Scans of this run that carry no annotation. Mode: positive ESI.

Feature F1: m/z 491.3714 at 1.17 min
184.0739 -> 54
337.2726 -> 312
399.2495 -> 44
399.3253 -> 36
424.3429 -> 1000
431.3498 -> 31
462.3556 -> 55
467.3082 -> 63
467.3698 -> 49
473.3588 -> 40
478.3174 -> 538

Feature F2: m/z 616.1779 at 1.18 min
337.2702 -> 38
424.3425 -> 165
457.2328 -> 444
478.3183 -> 80
491.3246 -> 111
491.3671 -> 39
516.3072 -> 1000
557.1594 -> 48
616.1786 -> 503

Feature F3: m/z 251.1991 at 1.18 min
59.0520 -> 1000
119.0886 -> 67
123.0063 -> 68
133.0682 -> 212
149.0239 -> 746
153.0909 -> 113
177.0499 -> 122
181.1167 -> 62
191.1758 -> 275
195.1454 -> 128
233.1847 -> 233
251.1954 -> 519

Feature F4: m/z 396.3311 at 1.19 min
89.0613 -> 165
101.0578 -> 289
115.0794 -> 197
133.0660 -> 292
133.0845 -> 395
149.0209 -> 285
159.0638 -> 267
159.1190 -> 185
191.1770 -> 216
217.1447 -> 163
231.1053 -> 443
239.1510 -> 331
249.1169 -> 217
251.1241 -> 175
251.2114 -> 204
279.0948 -> 303
309.1709 -> 549
366.2606 -> 1000
366.2903 -> 229
366.3096 -> 317
379.2956 -> 276
379.3178 -> 685

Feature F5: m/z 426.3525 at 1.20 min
101.0588 -> 60
133.0638 -> 107
177.1220 -> 39
207.1011 -> 147
263.1277 -> 206
291.1590 -> 74
379.3021 -> 35
396.2643 -> 31
397.2023 -> 1000
409.2775 -> 153
423.9837 -> 43
426.3500 -> 552

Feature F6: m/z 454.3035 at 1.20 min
207.0991 -> 36
263.1265 -> 51
397.2014 -> 313
409.2668 -> 37
425.3428 -> 1000
426.3445 -> 409
454.3043 -> 117

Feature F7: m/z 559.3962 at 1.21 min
184.0719 -> 372
397.2020 -> 38
425.3476 -> 115
426.3487 -> 40
464.3150 -> 82
482.3250 -> 1000
559.3993 -> 89

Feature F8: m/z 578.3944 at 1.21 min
184.0725 -> 163
482.3217 -> 38
502.3289 -> 50
507.2489 -> 186
520.3408 -> 1000
566.3229 -> 313
578.3937 -> 130

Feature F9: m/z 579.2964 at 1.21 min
184.0726 -> 272
301.1407 -> 66
502.3283 -> 69
507.2501 -> 50
520.3417 -> 1000
521.3439 -> 640
566.3163 -> 114

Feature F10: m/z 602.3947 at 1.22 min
184.0726 -> 174
520.3383 -> 172
521.3432 -> 237
526.3286 -> 42
531.2473 -> 171
544.3403 -> 1000
590.3234 -> 295
602.3952 -> 128

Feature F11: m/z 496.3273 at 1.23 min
184.0724 -> 303
448.3416 -> 52
476.3173 -> 91
494.3258 -> 1000
496.3298 -> 123

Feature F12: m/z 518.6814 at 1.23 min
159.0674 -> 31
184.0730 -> 186
448.3413 -> 55
476.3181 -> 92
494.3252 -> 1000
496.3353 -> 193

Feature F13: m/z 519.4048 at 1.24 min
159.0655 -> 34
184.0715 -> 166
441.3320 -> 31
476.3169 -> 95
478.3279 -> 40
494.3230 -> 1000
496.3307 -> 204
496.4103 -> 33
519.4010 -> 46

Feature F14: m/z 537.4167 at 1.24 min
385.2748 -> 382
467.2690 -> 123
494.3264 -> 442
496.3366 -> 103
508.2911 -> 123
518.3706 -> 32
519.4041 -> 90
526.2938 -> 1000
526.3486 -> 299

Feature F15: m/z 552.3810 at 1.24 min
184.0715 -> 112
385.2725 -> 274
423.2519 -> 34
448.3469 -> 33
467.2755 -> 97
476.3172 -> 64
494.3251 -> 1000
496.3233 -> 69
501.3848 -> 40
502.3982 -> 37
508.2721 -> 39
508.2948 -> 57
519.4110 -> 72
520.4128 -> 39
526.2941 -> 675
526.3466 -> 313
537.3855 -> 32
552.3813 -> 76

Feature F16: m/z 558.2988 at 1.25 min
104.1077 -> 31
184.0724 -> 102
385.2742 -> 156
467.2761 -> 62
476.3165 -> 66
494.3231 -> 737
496.3336 -> 36
499.2236 -> 165
502.2588 -> 37
502.3949 -> 29
508.2815 -> 34
519.4113 -> 22
526.2960 -> 521
535.4031 -> 44
552.3765 -> 104
558.2944 -> 1000

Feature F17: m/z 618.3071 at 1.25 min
104.1051 -> 35
337.2079 -> 53
385.2741 -> 82
467.2719 -> 34
473.1941 -> 45
494.3237 -> 396
499.2233 -> 191
502.2600 -> 99
526.2910 -> 196
526.3475 -> 81
552.3708 -> 46
558.2945 -> 1000
618.3090 -> 962

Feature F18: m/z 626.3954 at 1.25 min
184.0716 -> 120
337.2079 -> 67
385.2776 -> 42
473.2072 -> 34
494.3239 -> 222
499.2202 -> 128
502.2585 -> 112
526.2903 -> 88
526.3126 -> 44
526.3538 -> 54
550.3266 -> 33
558.2943 -> 689
568.3412 -> 895
618.1859 -> 98
618.3088 -> 1000

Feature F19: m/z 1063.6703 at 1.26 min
483.2458 -> 29
520.3398 -> 63
542.3224 -> 163
543.3237 -> 30
544.3384 -> 62
1039.6807 -> 203
1061.6587 -> 712
1063.6724 -> 1000

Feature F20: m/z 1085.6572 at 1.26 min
520.3408 -> 58
542.3206 -> 92
543.3260 -> 28
544.3388 -> 71
566.3217 -> 70
1039.6761 -> 63
1061.6597 -> 227
1063.6748 -> 795
1085.6583 -> 1000

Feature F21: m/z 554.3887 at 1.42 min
184.0734 -> 430
478.3298 -> 57
496.3416 -> 1000
554.3962 -> 116

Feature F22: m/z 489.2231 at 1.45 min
337.2742 -> 371
460.2828 -> 149
478.2961 -> 1000

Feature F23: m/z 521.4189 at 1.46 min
104.1078 -> 88
125.0004 -> 45
184.0733 -> 1000
185.0760 -> 176
315.2826 -> 33
460.2519 -> 64
461.2553 -> 306
462.2565 -> 178
502.3296 -> 177
503.3356 -> 255
503.4107 -> 91
521.4186 -> 323

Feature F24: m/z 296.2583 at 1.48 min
121.0290 -> 50
149.0231 -> 1000
205.0854 -> 126
279.1620 -> 109
296.2596 -> 50

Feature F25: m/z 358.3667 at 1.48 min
149.0227 -> 1000
205.0846 -> 140
279.1677 -> 139
341.0945 -> 40
358.3685 -> 678

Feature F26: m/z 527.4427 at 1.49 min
184.0738 -> 270
313.2751 -> 30
358.3679 -> 120
415.3536 -> 83
433.3680 -> 80
443.2764 -> 202
469.3942 -> 133
485.3434 -> 80
490.3359 -> 59
491.2977 -> 34
491.3792 -> 35
496.3331 -> 32
502.3528 -> 587
508.3400 -> 1000
518.3148 -> 32

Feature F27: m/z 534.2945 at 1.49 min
104.1071 -> 40
184.0727 -> 94
313.2704 -> 15
358.3677 -> 42
415.3606 -> 29
433.3734 -> 39
443.2704 -> 62
443.2896 -> 22
469.3869 -> 56
475.2246 -> 161
478.2652 -> 24
485.3448 -> 19
485.3640 -> 18
490.3259 -> 38
497.3422 -> 14
502.2957 -> 20
502.3517 -> 251
508.3409 -> 384
517.3868 -> 19
527.3053 -> 18
527.3436 -> 26
534.2984 -> 1000

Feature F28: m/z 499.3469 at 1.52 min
86.0982 -> 6
104.1074 -> 21
105.1113 -> 11
124.9996 -> 10
127.0050 -> 6
184.0739 -> 143
185.0768 -> 87
186.0780 -> 114
187.0800 -> 26
315.2790 -> 8
479.3425 -> 6
481.3407 -> 74
496.3379 -> 11
497.7603 -> 9
499.3494 -> 1000

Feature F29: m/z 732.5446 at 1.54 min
133.0866 -> 43
449.2003 -> 46
475.2202 -> 37
478.2643 -> 85
534.2880 -> 110
547.3340 -> 91
556.4413 -> 107
594.3088 -> 1000
732.5485 -> 746

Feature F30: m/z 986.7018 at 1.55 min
459.2480 -> 41
518.3222 -> 1000
534.2914 -> 32
547.3323 -> 98
556.4395 -> 32
594.3037 -> 394
732.5468 -> 786
986.6960 -> 438

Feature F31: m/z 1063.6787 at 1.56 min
459.2477 -> 68
518.3239 -> 332
568.3386 -> 30
1013.6599 -> 1000
1014.6622 -> 33
1063.6727 -> 434

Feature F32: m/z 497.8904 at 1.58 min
86.0975 -> 30
104.1075 -> 164
105.1104 -> 55
124.9999 -> 92
184.0736 -> 1000
185.0763 -> 287
186.0778 -> 160
313.2751 -> 77
478.3315 -> 100
479.3344 -> 148
480.3366 -> 260
496.3417 -> 85

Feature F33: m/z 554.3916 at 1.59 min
184.0735 -> 145
478.3308 -> 82
496.3412 -> 1000
512.4193 -> 32
554.3954 -> 132

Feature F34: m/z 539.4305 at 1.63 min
133.0858 -> 33
177.1122 -> 34
283.1763 -> 474
379.2836 -> 37
391.3587 -> 77
451.3616 -> 202
467.3891 -> 45
468.3209 -> 31
468.3893 -> 1000
485.4006 -> 45
503.4106 -> 219
504.4135 -> 83
521.4218 -> 541
522.4241 -> 61
539.4324 -> 144

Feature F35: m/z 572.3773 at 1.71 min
124.9997 -> 75
184.0730 -> 1000
339.2900 -> 77
445.2677 -> 34
504.3429 -> 296
522.3564 -> 667
554.3648 -> 54
572.3720 -> 997

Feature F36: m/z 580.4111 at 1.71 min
184.0732 -> 127
504.3452 -> 68
522.3555 -> 1000
572.3732 -> 81
580.4090 -> 130

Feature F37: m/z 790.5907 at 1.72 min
133.0853 -> 35
177.1117 -> 24
184.0731 -> 68
504.3456 -> 52
522.3563 -> 596
580.4070 -> 46
591.3593 -> 120
790.5888 -> 1000

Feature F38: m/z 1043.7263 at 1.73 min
184.0728 -> 41
504.3440 -> 59
522.3546 -> 1000
591.3575 -> 104
625.4537 -> 65
790.5889 -> 857
1040.3738 -> 42

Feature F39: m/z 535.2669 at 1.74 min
59.0621 -> 295
119.0865 -> 21
184.0737 -> 14
221.1543 -> 18
222.1583 -> 14
240.1028 -> 15
255.1570 -> 62
339.2521 -> 30
363.1735 -> 27
398.1719 -> 14
419.2456 -> 14
435.1643 -> 19
475.2168 -> 22
475.2916 -> 29
475.3393 -> 13
499.3806 -> 19
500.3775 -> 33
517.3918 -> 49
518.2659 -> 101
518.3823 -> 25
518.4036 -> 30
535.2733 -> 1000

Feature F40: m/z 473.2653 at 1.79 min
59.0614 -> 219
133.0858 -> 91
151.0934 -> 41
177.1117 -> 72
195.1234 -> 34
239.1491 -> 1000
319.2867 -> 55
385.2926 -> 680
407.3381 -> 620
424.2537 -> 36
424.2974 -> 30
424.3644 -> 759
473.2628 -> 299

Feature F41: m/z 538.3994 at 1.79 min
184.0737 -> 43
239.1486 -> 329
259.0139 -> 86
385.2920 -> 292
391.3572 -> 45
407.3362 -> 303
424.3629 -> 321
473.2655 -> 273
473.3475 -> 186
480.3451 -> 1000
485.2678 -> 36
485.3974 -> 35
503.4086 -> 187
521.4206 -> 158
532.3389 -> 59

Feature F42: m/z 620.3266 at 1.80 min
485.2642 -> 71
486.2663 -> 503
545.3431 -> 1000
620.3246 -> 265

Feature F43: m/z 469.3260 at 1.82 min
59.0636 -> 24
133.0867 -> 40
135.1147 -> 32
153.1267 -> 40
171.1376 -> 42
189.1545 -> 22
246.1623 -> 33
273.2343 -> 29
279.2395 -> 23
283.1730 -> 65
284.1792 -> 76
291.2284 -> 24
328.2966 -> 23
383.1848 -> 53
397.3571 -> 47
415.3583 -> 219
416.3582 -> 30
433.3656 -> 265
451.3571 -> 28
451.3768 -> 50
452.3608 -> 140
469.3287 -> 1000

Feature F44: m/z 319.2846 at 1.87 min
56.9661 -> 36
59.0608 -> 36
150.0286 -> 69
151.0299 -> 59
151.0937 -> 40
179.1069 -> 82
205.0994 -> 127
219.1203 -> 44
220.1220 -> 273
235.1623 -> 423
281.1783 -> 71
288.2270 -> 59
298.1993 -> 59
298.2296 -> 59
298.2737 -> 1000

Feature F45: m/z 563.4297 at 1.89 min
184.0728 -> 54
327.2920 -> 27
339.2508 -> 257
473.2656 -> 371
531.3557 -> 20
532.3383 -> 476
549.2966 -> 132
549.3769 -> 382
563.4294 -> 1000

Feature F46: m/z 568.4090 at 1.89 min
184.0730 -> 124
339.2497 -> 83
473.2633 -> 62
492.3457 -> 52
510.3558 -> 1000
532.3376 -> 76
549.3746 -> 74
563.4299 -> 304
568.4104 -> 143

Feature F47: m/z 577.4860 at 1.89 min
184.0722 -> 143
492.3477 -> 63
510.3582 -> 1000
532.3402 -> 36
563.4303 -> 123
568.4119 -> 94
577.4796 -> 165

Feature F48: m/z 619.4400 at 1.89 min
184.0734 -> 37
492.3468 -> 53
510.3560 -> 674
563.4323 -> 93
568.4122 -> 73
577.4233 -> 116
577.4821 -> 206
619.4399 -> 1000

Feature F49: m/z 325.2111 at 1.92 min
149.0224 -> 245
205.0852 -> 43
301.1405 -> 1000
325.2116 -> 746

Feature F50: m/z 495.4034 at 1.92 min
165.0312 -> 162
183.0415 -> 190
229.0011 -> 399
250.0842 -> 48
301.1436 -> 445
313.1564 -> 67
319.1961 -> 412
320.1959 -> 53
325.2126 -> 700
337.2063 -> 1000
338.2115 -> 52
360.2191 -> 56
377.2461 -> 54
379.1050 -> 78
379.2391 -> 72
379.2601 -> 58
435.1688 -> 532
435.3375 -> 95
441.3620 -> 59
459.3988 -> 48
477.3868 -> 143
495.4102 -> 174

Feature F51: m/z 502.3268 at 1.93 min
133.0989 -> 81
165.0320 -> 111
183.0397 -> 106
229.0027 -> 267
301.1390 -> 442
313.1579 -> 78
319.1948 -> 326
325.2107 -> 593
337.2062 -> 861
338.2112 -> 87
377.2340 -> 82
435.1729 -> 545
441.3704 -> 129
443.2411 -> 113
443.2563 -> 239
459.2459 -> 102
459.3785 -> 66
477.3940 -> 172
495.3399 -> 202
495.4081 -> 413
495.4399 -> 82
502.3281 -> 1000

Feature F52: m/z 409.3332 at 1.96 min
149.0227 -> 1000
151.0746 -> 33
165.0904 -> 38
167.0326 -> 126
177.0880 -> 37
279.1593 -> 76
352.2305 -> 59
353.1874 -> 271
391.2840 -> 211
409.3315 -> 203

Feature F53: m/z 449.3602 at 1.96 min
59.0630 -> 123
133.0843 -> 73
149.0211 -> 38
151.0936 -> 40
177.1097 -> 53
239.1471 -> 1000
266.2852 -> 229
284.2937 -> 68
353.1895 -> 96
391.2830 -> 54
391.3075 -> 34
409.3363 -> 147
420.2874 -> 82
421.3540 -> 385
438.1912 -> 78
438.2995 -> 537
438.3768 -> 610
449.3576 -> 113

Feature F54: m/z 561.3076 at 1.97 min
59.0625 -> 56
438.3769 -> 31
503.4098 -> 65
508.3759 -> 1000
521.4247 -> 44
561.3106 -> 234

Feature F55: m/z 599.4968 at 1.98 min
59.0620 -> 106
184.0733 -> 38
219.1734 -> 98
337.2024 -> 42
438.3008 -> 32
470.2292 -> 32
503.4095 -> 58
508.3767 -> 1000
521.4196 -> 53
531.2779 -> 53
561.3118 -> 500
561.4141 -> 386

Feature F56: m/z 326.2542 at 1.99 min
59.0520 -> 135
117.0890 -> 40
145.0970 -> 33
147.1198 -> 35
159.1140 -> 44
175.1364 -> 106
187.1287 -> 45
193.1435 -> 38
197.1366 -> 37
230.2500 -> 34
256.2630 -> 289
274.2710 -> 42
285.2173 -> 35
299.2527 -> 62
303.1447 -> 63
303.2310 -> 245
309.2264 -> 188
309.2463 -> 36
315.2956 -> 39
316.1440 -> 34
316.1883 -> 84
316.2860 -> 1000

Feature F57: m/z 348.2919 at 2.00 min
175.1360 -> 95
176.9846 -> 31
192.1843 -> 33
217.1564 -> 46
256.2635 -> 392
257.2474 -> 44
285.2362 -> 58
299.2423 -> 65
299.2724 -> 82
303.1393 -> 48
303.1630 -> 41
303.1763 -> 41
303.2313 -> 272
309.2291 -> 441
313.2763 -> 42
316.1977 -> 146
316.2870 -> 1000
326.2135 -> 35
326.2469 -> 42
326.2603 -> 39
326.3067 -> 43
331.2853 -> 32

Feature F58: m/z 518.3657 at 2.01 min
147.0190 -> 83
159.0633 -> 52
165.0299 -> 52
175.0135 -> 32
223.0500 -> 34
279.1148 -> 35
321.0288 -> 461
335.1784 -> 49
377.0913 -> 1000
381.3022 -> 49
433.1552 -> 639
487.3589 -> 92
489.2185 -> 628
506.2453 -> 122
506.3591 -> 205

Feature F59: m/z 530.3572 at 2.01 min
104.1060 -> 39
146.9830 -> 30
159.0659 -> 72
241.0638 -> 40
321.0311 -> 331
335.1736 -> 43
377.0897 -> 1000
381.3021 -> 139
433.1563 -> 602
441.3248 -> 58
459.2513 -> 83
471.2861 -> 448
487.3626 -> 108
489.2174 -> 656
506.2441 -> 138
506.3614 -> 252
518.3177 -> 169
518.3463 -> 66
518.3834 -> 132
530.3591 -> 969

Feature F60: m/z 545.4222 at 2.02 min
119.0848 -> 141
133.0640 -> 63
263.1269 -> 55
307.1179 -> 35
377.0922 -> 36
397.2016 -> 77
411.1808 -> 70
433.1519 -> 32
471.2849 -> 41
472.2875 -> 36
489.2260 -> 37
530.3613 -> 119
531.1692 -> 60
531.2748 -> 1000
531.3885 -> 899
545.4211 -> 79

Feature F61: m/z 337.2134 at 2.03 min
59.0622 -> 912
135.1160 -> 91
149.1315 -> 55
191.1790 -> 1000
289.2546 -> 233
337.2145 -> 47

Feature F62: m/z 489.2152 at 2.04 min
133.0848 -> 60
147.0193 -> 90
165.0322 -> 30
177.1127 -> 66
283.1748 -> 686
321.0269 -> 223
377.0915 -> 589
433.1539 -> 588
465.3770 -> 268
482.4061 -> 1000
489.2163 -> 420

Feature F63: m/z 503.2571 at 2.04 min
147.0214 -> 103
165.0299 -> 90
175.0136 -> 62
241.0609 -> 51
245.0006 -> 47
283.1761 -> 339
313.1212 -> 52
321.0294 -> 436
377.0931 -> 957
433.1511 -> 986
447.1932 -> 67
465.3748 -> 205
482.4020 -> 1000
489.2144 -> 527
489.3580 -> 217
503.2542 -> 137

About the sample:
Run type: pooled QC
Method: QTOF positive mode
Title: Metabolomics Workbench ST000681 - GNPS - Retinal tissue knockout to study efflux of cholesterol (AGCA1/G1 double KO - TY and LysM cre)
Tags: Metabolomics Workbench, ST000681, MS analysis
